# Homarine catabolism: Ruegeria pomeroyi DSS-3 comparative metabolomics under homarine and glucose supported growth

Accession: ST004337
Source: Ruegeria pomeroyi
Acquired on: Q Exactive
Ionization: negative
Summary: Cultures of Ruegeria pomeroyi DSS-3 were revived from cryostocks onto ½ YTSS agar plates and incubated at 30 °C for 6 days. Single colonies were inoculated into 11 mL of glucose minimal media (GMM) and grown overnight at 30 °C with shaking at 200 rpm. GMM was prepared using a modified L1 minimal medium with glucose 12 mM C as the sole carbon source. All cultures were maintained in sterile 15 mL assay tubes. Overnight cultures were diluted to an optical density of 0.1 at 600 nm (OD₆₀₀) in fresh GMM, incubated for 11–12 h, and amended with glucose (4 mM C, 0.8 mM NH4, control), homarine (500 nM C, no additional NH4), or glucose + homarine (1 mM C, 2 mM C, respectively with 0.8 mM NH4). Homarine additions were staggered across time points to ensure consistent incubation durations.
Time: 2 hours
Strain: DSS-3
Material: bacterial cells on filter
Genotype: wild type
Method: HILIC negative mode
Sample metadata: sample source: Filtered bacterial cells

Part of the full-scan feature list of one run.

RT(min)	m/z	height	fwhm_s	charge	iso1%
14.11	142.981	9.8e4	5	-	-
14.13	667.064	3.4e5	12	1	27
14.13	82.040	2.3e5	5	-	-
14.13	672.059	1.9e5	7	-	-
14.13	159.067	1.6e5	11	-	-
14.13	147.067	1.4e5	10	-	-
14.14	709.112	3.3e5	14	-	-
14.14	61.036	1.7e5	7	-	-
14.16	334.026	1.4e5	9	-	-
14.17	333.029	1.9e5	9	-	-
14.19	96.712	3.6e5	4	-	-
14.19	330.842	3.4e5	11	-	-
14.19	61.115	3.3e5	22	-	-
14.21	97.206	3.5e5	11	-	-
14.21	236.883	2.5e5	17	-	-
14.21	73.028	2.5e5	16	-	-
14.21	226.845	2.5e5	6	-	-
14.21	216.896	2.4e5	13	-	-
14.21	101.059	2.4e5	11	-	-
14.22	215.074	2.2e5	9	-	-
14.24	226.846	3.2e5	6	-	-
14.24	87.044	1.7e5	31	-	-
14.25	152.917	2.7e5	17	-	-
14.27	98.023	2.5e5	25	-	-
14.27	115.075	2.2e5	25	-	-
14.28	254.894	3.2e5	20	-	-
14.28	61.036	2.0e5	12	-	-
14.30	136.939	3.5e5	18	-	-
14.30	117.018	2.8e5	11	-	-
14.30	93.033	2.5e5	27	-	-
14.30	123.889	1.4e5	7	-	-
14.31	205.159	1.4e5	35	-	-
14.33	130.040	2.7e5	4	-	-
14.33	118.040	2.7e5	4	-	-
14.33	136.051	2.7e5	5	-	-
14.33	157.051	2.5e5	6	-	-
14.33	159.067	1.8e5	5	-	-
14.33	101.023	1.6e5	16	-	-
14.33	184.007	1.5e5	7	-	-
14.34	121.043	2.3e5	8	-	-
